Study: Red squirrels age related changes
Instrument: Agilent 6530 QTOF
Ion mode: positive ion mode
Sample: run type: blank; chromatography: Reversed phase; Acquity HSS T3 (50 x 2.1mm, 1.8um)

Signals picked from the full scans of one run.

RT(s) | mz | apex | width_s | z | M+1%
1406 | 834.590 | 7.8e3 | 4 | 1 | 54
1406 | 856.738 | 3.4e3 | 35 | 1 | 83
1406 | 856.576 | 1.1e4 | 4 | 1 | 50
1406 | 510.347 | 6.8e3 | 3 | - | -
1406 | 783.572 | 6.4e3 | 16 | - | -
1407 | 573.450 | 1.4e4 | 8 | 1 | 40
1407 | 589.444 | 1.0e4 | 6 | - | -
1407 | 931.756 | 7.0e3 | 13 | - | -
1407 | 579.466 | 6.4e3 | 4 | - | -
1407 | 488.336 | 5.0e3 | 3 | 2 | 47
1407 | 611.430 | 3.3e3 | 4 | - | -
1407 | 843.593 | 3.1e3 | 24 | - | -
1407 | 466.323 | 3.9e3 | 3 | 2 | 51
1407 | 836.576 | 3.8e3 | 5 | 1 | 54
1407 | 649.522 | 3.5e3 | 4 | - | -
1408 | 845.564 | 7.6e3 | 6 | - | -
1408 | 927.736 | 7.4e3 | 14 | 1 | 78
1408 | 898.771 | 6.0e3 | 6 | - | -
1408 | 865.616 | 3.8e3 | 4 | - | -
1408 | 908.764 | 3.8e3 | 6 | - | -
1408 | 653.470 | 3.8e3 | 13 | 1 | 45
1408 | 647.505 | 3.7e3 | 4 | - | -
1408 | 629.417 | 6.7e3 | 3 | - | -
1408 | 571.417 | 5.6e3 | 3 | - | -
1408 | 683.512 | 5.1e3 | 3 | 1 | 41
1409 | 828.581 | 3.2e3 | 5 | - | -
1409 | 691.537 | 6.1e3 | 4 | - | -
1409 | 760.577 | 3.6e3 | 11 | 1 | 57
1410 | 168.117 | 1.7e4 | 4 | 2 | 22
1410 | 188.630 | 1.7e4 | 3 | 2 | 24
1410 | 319.259 | 4.9e3 | 3 | - | -
1410 | 733.545 | 3.6e3 | 6 | 1 | 49
1410 | 316.254 | 7.6e3 | 3 | 2 | 53
1410 | 431.355 | 6.7e3 | 5 | 1 | 31
1410 | 855.738 | 4.7e3 | 44 | - | -
1410 | 812.580 | 3.4e3 | 9 | 1 | 61
1411 | 808.584 | 1.1e4 | 16 | - | -
1411 | 700.542 | 6.6e3 | 9 | 1 | 47
1411 | 427.764 | 4.0e3 | 3 | - | -
1411 | 860.611 | 7.1e3 | 4 | 1 | 63
1411 | 839.566 | 6.6e3 | 8 | - | -
1411 | 347.295 | 6.3e3 | 3 | - | -
1411 | 457.365 | 5.3e3 | 5 | - | -
1411 | 830.568 | 3.7e3 | 21 | - | -
1411 | 455.333 | 3.6e3 | 3 | - | -
1411 | 591.464 | 3.6e3 | 5 | 1 | 40
1411 | 613.468 | 3.1e3 | 7 | - | -
1412 | 369.277 | 8.8e3 | 2 | - | -
1412 | 629.471 | 5.1e3 | 4 | - | -
1412 | 748.535 | 3.8e3 | 16 | 1 | 59
1412 | 553.426 | 4.4e3 | 11 | 1 | 43
1412 | 787.599 | 3.1e3 | 14 | - | -
1413 | 601.491 | 1.3e4 | 14 | 1 | 38
1413 | 615.452 | 7.1e3 | 11 | 1 | 46
1413 | 849.648 | 4.6e3 | 4 | - | -
1413 | 951.739 | 7.2e3 | 14 | - | -
1413 | 932.766 | 4.8e3 | 8 | - | -
1414 | 702.516 | 5.7e3 | 3 | - | -
1414 | 455.325 | 3.7e3 | 6 | - | -
1414 | 669.474 | 3.2e3 | 5 | 1 | 50
1414 | 933.721 | 1.9e4 | 14 | 1 | 63
1414 | 566.455 | 9.7e3 | 4 | 1 | 44
1414 | 569.431 | 4.6e3 | 6 | - | -
1414 | 909.747 | 4.1e3 | 6 | - | -
1414 | 891.729 | 3.6e3 | 11 | 1 | 61
1414 | 943.747 | 3.4e3 | 16 | 1 | 73
1415 | 955.759 | 2.0e4 | 8 | 1 | 64
1415 | 687.547 | 1.6e4 | 4 | 1 | 44
1415 | 717.556 | 1.1e4 | 4 | 1 | 44
1415 | 568.430 | 6.8e3 | 7 | - | -
1415 | 952.741 | 4.7e3 | 14 | - | -
1415 | 147.953 | 3.7e3 | 40 | - | -
1415 | 739.538 | 3.2e3 | 4 | 1 | 50
1415 | 141.960 | 1.2e4 | 51 | - | -
1415 | 174.958 | 7.3e3 | 39 | - | -
1415 | 834.592 | 4.8e3 | 17 | 1 | 52
1415 | 709.526 | 4.1e3 | 3 | 1 | 51
1415 | 883.536 | 3.5e3 | 10 | 1 | 70
1415 | 579.462 | 3.4e3 | 5 | - | -
1416 | 420.773 | 1.4e4 | 4 | - | -
1416 | 897.519 | 4.3e3 | 4 | 1 | 68
1416 | 805.588 | 4.1e3 | 4 | - | -
1416 | 479.374 | 3.6e3 | 4 | - | -
1416 | 98.962 | 3.5e3 | 40 | - | -
1416 | 421.766 | 3.4e3 | 4 | - | -
1416 | 679.490 | 3.1e3 | 6 | 1 | 52
1416 | 810.599 | 9.4e3 | 12 | 1 | 54
1416 | 897.747 | 5.3e3 | 14 | - | -
1416 | 883.713 | 3.8e3 | 5 | - | -
1416 | 875.764 | 3.4e3 | 9 | - | -
1417 | 881.733 | 1.6e4 | 13 | - | -
1417 | 898.778 | 8.3e3 | 7 | 1 | 68
1417 | 896.762 | 5.3e3 | 9 | - | -
1417 | 900.789 | 5.0e3 | 9 | - | -
1417 | 723.508 | 5.0e3 | 3 | 1 | 56
1417 | 461.362 | 4.7e3 | 4 | 1 | 36
1417 | 947.736 | 3.8e3 | 4 | - | -
1417 | 917.715 | 3.5e3 | 12 | - | -
1417 | 99.969 | 1.8e4 | 40 | - | -
1417 | 592.470 | 1.5e4 | 3 | 1 | 53
1417 | 872.769 | 1.3e4 | 9 | 1 | 67
1417 | 907.766 | 1.0e4 | 9 | 1 | 58
1417 | 832.585 | 8.3e3 | 11 | 1 | 58
1417 | 911.732 | 8.1e3 | 14 | - | -
1417 | 169.984 | 6.3e3 | 41 | - | -
1417 | 809.587 | 5.7e3 | 16 | - | -
1417 | 615.473 | 5.1e3 | 3 | - | -
1417 | 614.454 | 4.0e3 | 5 | - | -
1417 | 938.746 | 3.6e3 | 14 | - | -
1417 | 893.712 | 3.5e3 | 15 | 1 | 66
1418 | 655.491 | 1.7e4 | 4 | 1 | 46
1418 | 185.988 | 3.6e3 | 39 | - | -
1418 | 432.774 | 4.6e3 | 10 | - | -
1419 | 872.579 | 1.7e4 | 6 | 1 | 62
1419 | 340.357 | 3.2e3 | 3 | - | -
1420 | 386.749 | 1.5e4 | 4 | 2 | 46
1420 | 770.475 | 1.5e4 | 4 | 1 | 60
1420 | 694.515 | 1.4e4 | 3 | 2 | 87
1420 | 366.236 | 1.2e4 | 4 | 2 | 48
1420 | 387.747 | 7.3e3 | 4 | 2 | 49
1420 | 700.525 | 5.8e3 | 2 | - | -
1420 | 367.234 | 5.5e3 | 4 | 2 | 45
1420 | 765.514 | 4.8e3 | 4 | 1 | 77
1420 | 704.002 | 4.3e3 | 3 | 1 | 65
1420 | 385.749 | 3.5e3 | 4 | 2 | 50
1420 | 759.502 | 5.8e3 | 3 | - | -
1420 | 365.237 | 4.3e3 | 4 | - | -
1420 | 383.248 | 4.0e3 | 4 | 2 | 52
1421 | 755.487 | 4.6e3 | 6 | - | -
1421 | 752.522 | 5.2e3 | 5 | 1 | 58
1422 | 140.995 | 1.6e4 | 40 | - | -
1422 | 142.990 | 6.4e3 | 40 | - | -
1422 | 750.513 | 3.8e3 | 7 | - | -
1423 | 186.981 | 1.9e4 | 40 | 1 | 13
1423 | 872.768 | 1.2e4 | 4 | - | -
1423 | 907.764 | 9.4e3 | 4 | - | -
1423 | 911.733 | 8.4e3 | 4 | 1 | 61
1423 | 898.780 | 7.4e3 | 4 | - | -
1423 | 182.969 | 7.0e3 | 47 | - | -
1423 | 608.467 | 5.9e3 | 3 | 1 | 44
1423 | 728.524 | 5.5e3 | 7 | - | -
1423 | 951.738 | 5.1e3 | 5 | 1 | 66
1423 | 874.775 | 5.0e3 | 4 | - | -
1423 | 896.761 | 4.6e3 | 4 | - | -
1423 | 830.591 | 3.7e3 | 7 | - | -
1423 | 673.582 | 3.5e3 | 4 | - | -
1423 | 205.987 | 3.5e3 | 63 | - | -
1423 | 909.751 | 3.3e3 | 3 | - | -
1423 | 630.452 | 3.1e3 | 4 | - | -
1423 | 671.573 | 1.6e4 | 4 | - | -
1423 | 678.512 | 1.6e4 | 3 | - | -
1423 | 852.608 | 1.3e4 | 4 | 1 | 51
1423 | 955.758 | 1.3e4 | 4 | 1 | 65
1423 | 953.743 | 1.2e4 | 4 | 1 | 54
1423 | 601.493 | 9.4e3 | 4 | 1 | 41
1423 | 679.507 | 9.0e3 | 3 | 1 | 43
1423 | 800.576 | 6.7e3 | 5 | 1 | 55
1423 | 900.787 | 5.0e3 | 5 | - | -
1423 | 133.930 | 4.1e3 | 39 | - | -
1423 | 919.716 | 3.1e3 | 5 | 1 | 70
1424 | 145.954 | 2.1e4 | 40 | 1 | 10
1424 | 828.609 | 1.9e4 | 4 | 1 | 49
1424 | 874.593 | 1.0e4 | 5 | 1 | 58
1424 | 823.574 | 4.0e3 | 9 | - | -
1424 | 433.779 | 3.4e3 | 3 | 2 | 47
1425 | 782.520 | 3.1e3 | 9 | - | -
1426 | 720.532 | 2.1e4 | 4 | 2 | 86
1426 | 796.488 | 1.6e4 | 2 | - | -
1426 | 380.243 | 1.6e4 | 4 | 2 | 43
1426 | 729.519 | 8.3e3 | 3 | 2 | 73
1426 | 378.243 | 7.8e3 | 4 | 2 | 53
1426 | 726.541 | 7.5e3 | 4 | 1 | 26
1426 | 375.742 | 6.8e3 | 4 | 2 | 55
1426 | 785.515 | 6.7e3 | 6 | 1 | 57
1426 | 722.034 | 4.1e3 | 2 | - | -
1426 | 739.517 | 3.8e3 | 5 | 1 | 65
1426 | 842.500 | 3.6e3 | 5 | - | -
1426 | 791.528 | 4.7e3 | 6 | 1 | 73
1426 | 726.013 | 3.2e3 | 4 | 1 | 48
1427 | 798.545 | 6.5e3 | 5 | - | -
1427 | 801.559 | 6.4e3 | 5 | - | -
1427 | 781.511 | 3.5e3 | 6 | - | -
1428 | 862.625 | 2.2e4 | 4 | 1 | 52
1428 | 800.558 | 7.1e3 | 3 | 2 | 50
1428 | 450.789 | 4.6e3 | 4 | 2 | 62
1428 | 774.564 | 1.9e4 | 4 | 1 | 49
1428 | 743.567 | 4.7e3 | 5 | 1 | 54
1429 | 776.538 | 6.8e3 | 5 | - | -
1429 | 167.010 | 5.4e3 | 40 | - | -
1429 | 722.586 | 5.4e3 | 3 | - | -
1429 | 955.757 | 1.8e4 | 5 | 1 | 61
1429 | 704.530 | 1.7e4 | 3 | 1 | 46
1429 | 581.455 | 1.3e4 | 5 | 1 | 36
1429 | 726.511 | 9.5e3 | 4 | - | -
1429 | 631.491 | 8.9e3 | 3 | 1 | 45
1429 | 911.733 | 6.8e3 | 15 | 1 | 73
1429 | 599.462 | 4.8e3 | 3 | 1 | 51
1429 | 113.976 | 4.2e3 | 40 | - | -
1429 | 933.741 | 4.2e3 | 16 | - | -
1429 | 897.756 | 3.9e3 | 15 | - | -
